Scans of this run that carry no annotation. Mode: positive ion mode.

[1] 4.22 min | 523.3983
               Mass  Relative intensity
---------------------------------------
           523.3984                 100
           234.1717                  27
           378.0499                  18
           103.0525                  17
           187.0295                  17
           215.1360                  17
           205.1560                  16
           249.1554                  16
           279.7704                  16
           133.1215                  15
           373.9664                  15
           413.3272                  15
           317.1160                  14
           459.9438                  14

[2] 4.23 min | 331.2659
               Mass  Relative intensity
---------------------------------------
           331.2638                 100
           329.2457                  20
           205.1132                  15
           197.2006                  11
           130.9145                  10
           167.9875                  10
           260.9673                  10
           161.9619                   9
           184.9366                   8
           223.9300                   8
           272.9442                   8
           199.0328                   8
           166.1121                   7
           258.1933                   7

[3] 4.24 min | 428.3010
               Mass  Relative intensity
---------------------------------------
           428.2990                 100
           133.1040                  34
           377.9841                  23
           183.1814                  22
           348.2611                  22
           393.2902                  22
           192.1655                  21
           371.9253                  21
           255.1638                  20
           399.9178                  20
           103.0545                  19
           124.0982                  19
           306.9271                  19
           324.9081                  19

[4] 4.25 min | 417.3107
               Mass  Relative intensity
---------------------------------------
           355.9513                 100
           269.9698                  97
           391.7443                  93
           344.3976                  85
           360.4266                  85
           314.1597                  83
           362.9250                  83
           338.9377                  80
           365.0060                  80
           337.9820                  76
           305.9828                  75
           231.1629                  73
           255.2084                  71
           331.9711                  69

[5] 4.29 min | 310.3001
               Mass  Relative intensity
---------------------------------------
           138.1252                 100
           116.0897                  27
           126.1184                  22
           276.9510                  20
           120.0976                  13
           199.1620                  13
           252.9330                  13
            95.0752                  12
           190.9314                  12
           185.9422                  12
            95.0891                  12
           139.1259                  12
           229.2392                  10
           187.0757                  10

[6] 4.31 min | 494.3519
               Mass  Relative intensity
---------------------------------------
           494.3524                 100
           339.9242                  29
           395.9393                  28
           413.3354                  28
           188.1363                  27
           350.9706                  27
           288.9603                  26
           433.9243                  24
           431.9033                  24
           133.1054                  23
           491.8477                  23
           166.1198                  22
           328.1272                  22
           185.1993                  22

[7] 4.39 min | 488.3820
               Mass  Relative intensity
---------------------------------------
           488.3817                 100
           392.9073                  66
           320.9022                  55
           428.9444                  49
           182.1295                  47
           421.2845                  45
           448.3891                  45
           320.9628                  43
           298.2196                  42
           315.9722                  42
           470.3640                  41
           386.9527                  40
           343.2424                  39
           382.3307                  39

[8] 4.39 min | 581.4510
               Mass  Relative intensity
---------------------------------------
           581.4473                 100
           467.2680                  21
           524.7212                  20
           446.8604                  19
           431.2913                  18
           579.4094                  18
           381.0125                  18
           411.4638                  18
           414.3395                  17
           187.1465                  16
           267.2036                  16
           387.1289                  16
           447.2434                  16
           484.9833                  16

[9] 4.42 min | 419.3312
               Mass  Relative intensity
---------------------------------------
           419.3312                 100
           276.7589                  23
           349.4136                  23
           237.1508                  22
           184.1660                  20
           211.1057                  20
           355.3132                  20
           262.9744                  20
           355.4145                  20
           417.3554                  20
           220.9732                  19
           417.2728                  19
           306.2057                  18
           239.1721                  17

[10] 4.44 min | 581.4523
               Mass  Relative intensity
---------------------------------------
           581.4443                 100
           413.3434                  58
           375.6658                  49
           244.0263                  45
           378.8979                  41
           496.2565                  39
           252.9620                  38
           422.9080                  38
           101.1239                  36
           447.5212                  36
           541.2267                  36
           362.9440                  34
           579.4271                  34
           387.2660                  33

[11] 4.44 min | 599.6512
               Mass  Relative intensity
---------------------------------------
           599.6519                 100
           469.1071                  50
           463.3951                  47
           596.4393                  43
           177.1436                  40
           298.0821                  36
           329.2134                  36
           584.8547                  36
           476.6775                  34
           543.8879                  34
           513.3979                  33
           241.0535                  33
           417.2537                  33
           504.3415                  32

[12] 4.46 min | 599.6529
               Mass  Relative intensity
---------------------------------------
           599.6535                 100
           438.6515                  24
           427.9701                  21
           339.2676                  20
           292.9564                  20
           417.3594                  20
           366.9594                  19
           115.0945                  19
           119.0007                  18
           438.8975                  17
           438.2764                  17
           498.9161                  17
           596.4384                  17
           565.0201                  16

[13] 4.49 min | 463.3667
               Mass  Relative intensity
---------------------------------------
           337.3033                 100
           319.2910                  72
           338.3162                  54
           213.2026                  46
           123.1421                  44
           158.1127                  43
           463.3705                  43
           227.1855                  40
           107.1024                  39
           129.1125                  34
           161.0083                  34
           199.1801                  34
           393.9259                  34
           185.1261                  32

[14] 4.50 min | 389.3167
               Mass  Relative intensity
---------------------------------------
           389.3156                 100
           149.0475                  25
           281.1638                  23
           336.9727                  21
           323.2169                  21
           326.0716                  21
           303.2108                  18
           287.1833                  17
           168.1398                  17
           327.9253                  16
           328.0154                  16
           364.9762                  16
           231.1266                  15
           253.1837                  15

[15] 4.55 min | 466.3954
               Mass  Relative intensity
---------------------------------------
           412.3558                 100
           337.3114                  59
           213.2004                  45
           227.1795                  35
           319.2928                  31
           158.1047                  24
           201.1937                  24
           320.3009                  24
           295.2515                  22
           253.2045                  19
           325.6620                  19
           171.1434                  18
           250.1870                  18
           133.1251                  17

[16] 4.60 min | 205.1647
               Mass  Relative intensity
---------------------------------------
           104.9756                 100
           157.0001                  67
           144.0456                  58
           105.0932                  53
            97.0151                  51
           122.9904                  48
           157.0450                  46
           131.1105                  45
           175.0068                  45
           138.9811                  43
           148.0967                  41
           100.9798                  40
           160.9452                  35
           119.0919                  34

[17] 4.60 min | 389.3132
               Mass  Relative intensity
---------------------------------------
           149.0455                 100
           389.3160                  91
           281.9453                  54
           364.9603                  47
           387.3082                  45
           204.9878                  44
           354.9793                  44
           311.9269                  42
           129.1102                  41
           334.9006                  41
           225.9510                  40
           234.1016                  40
           285.9736                  40
           328.0190                  40

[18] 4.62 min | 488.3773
               Mass  Relative intensity
---------------------------------------
           488.3805                 100
           207.1536                  22
           428.9281                  21
           413.3272                  17
           470.3683                  15
           280.1034                  15
           319.1254                  15
           410.9115                  14
           358.9317                  13
           331.2498                  13
           175.0569                  13
           352.9459                  12
           392.9034                  12
           171.0898                  12

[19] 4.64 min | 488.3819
               Mass  Relative intensity
---------------------------------------
           488.3783                 100
           428.9342                  25
           412.9146                  19
           163.1038                  19
           456.8285                  19
           446.9382                  18
           486.3335                  18
           364.3977                  18
           432.3833                  17
           368.9574                  16
           401.4279                  16
           437.3226                  16
           300.0579                  15
           456.3479                  15

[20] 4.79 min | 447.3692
               Mass  Relative intensity
---------------------------------------
           447.3687                 100
           337.3199                  16
           352.1274                  11
           227.0654                   9
           360.7668                   8
           392.9626                   8
           211.0970                   7
           371.2921                   7
           412.3590                   7
           445.3553                   7
           158.9465                   7
           162.9793                   7
           166.1480                   7
           293.2290                   7

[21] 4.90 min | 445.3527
               Mass  Relative intensity
---------------------------------------
           445.3514                 100
           406.8699                  46
           183.0090                  44
           336.9033                  44
           184.0606                  40
           242.1487                  40
           345.1775                  40
           421.3907                  40
           319.9651                  38
           331.2800                  38
           370.2611                  37
           371.0544                  37
           173.0035                  37
           319.3210                  37

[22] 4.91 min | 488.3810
               Mass  Relative intensity
---------------------------------------
           488.3812                 100
           470.3669                  18
           413.3359                  16
           414.3382                  13
           412.2434                   7
           109.0953                   7
           325.1163                   6
           448.1235                   6
           471.3607                   6
           153.0769                   6
           177.1455                   5
           250.1901                   5
           202.1167                   5
           319.2392                   5

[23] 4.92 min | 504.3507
               Mass  Relative intensity
---------------------------------------
           504.3553                 100
           177.1383                  34
           345.6732                  32
           350.9221                  30
           345.0776                  29
           425.9219                  29
           322.6875                  27
           433.3399                  27
           166.1198                  26
           447.2139                  26
           314.9045                  26
           323.9043                  25
           414.0964                  25
           376.1790                  24

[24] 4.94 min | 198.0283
               Mass  Relative intensity
---------------------------------------
           174.9987                 100
           138.9717                  96
           156.9874                  62
           140.9818                  51
           110.0245                  50
           139.1008                  44
           189.0739                  44
           157.9993                  43
           193.0190                  43
           138.9959                  39
           155.0261                  39
           176.0194                  38
           120.9761                  37
           136.9937                  34

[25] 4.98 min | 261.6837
               Mass  Relative intensity
---------------------------------------
           136.9471                 100
           190.1291                  64
           170.9935                  58
           105.0851                  54
           128.9972                  54
           155.0187                  54
           207.1007                  54
           188.0517                  53
           259.2819                  52
           181.1129                  51
           205.1645                  51
           227.1584                  51
           119.0680                  50
           158.0944                  50

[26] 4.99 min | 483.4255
               Mass  Relative intensity
---------------------------------------
           412.3465                 100
           337.3067                  88
           430.3741                  57
           249.1177                  55
           288.8824                  55
           464.9518                  55
           320.2928                  53
           225.2007                  52
           325.9387                  52
           182.0892                  51
           306.9201                  50
           140.1639                  49
           250.1901                  49
           235.1687                  48

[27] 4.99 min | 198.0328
               Mass  Relative intensity
---------------------------------------
           156.9909                 100
           175.0025                  77
           107.1004                  47
           140.9742                  45
           122.9655                  40
           163.0454                  39
           115.9417                  38
           168.9945                  38
           117.0007                  35
           138.9738                  33
           170.1252                  33
           176.0026                  33
            97.9585                  31
           136.1307                  31

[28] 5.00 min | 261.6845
               Mass  Relative intensity
---------------------------------------
           149.1279                 100
           244.9761                  83
           105.0891                  73
           203.1680                  57
           213.1698                  54
           159.1096                  49
           155.0608                  48
           170.1408                  47
           204.1423                  46
           123.1355                  45
           156.0936                  45
           211.1404                  45
           216.9774                  44
           231.9716                  44

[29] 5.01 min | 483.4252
               Mass  Relative intensity
---------------------------------------
           337.3132                 100
           412.3531                  57
           209.1696                  46
           195.1487                  42
           345.2625                  41
           355.3282                  38
           179.1813                  37
           407.9023                  37
           109.1224                  36
           239.2213                  33
           410.9189                  33
           403.2644                  33
           220.9669                  32
           236.1434                  32

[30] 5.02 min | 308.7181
               Mass  Relative intensity
---------------------------------------
           188.1308                 100
           296.6748                  98
           307.2053                  93
           262.1906                  89
           183.1732                  88
           227.2184                  84
           261.1956                  80
           268.9634                  80
           292.2584                  79
           252.9557                  77
           306.2263                  77
           140.1686                  75
           197.1055                  75
           276.2359                  71

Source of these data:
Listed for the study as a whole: Acropora, Porites
MS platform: maXis
Run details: material: coral or algae tissue disc; method: maXis qTOF positive mode; setting: Malden island; extract: 70% methanol; transect sample: C
Project: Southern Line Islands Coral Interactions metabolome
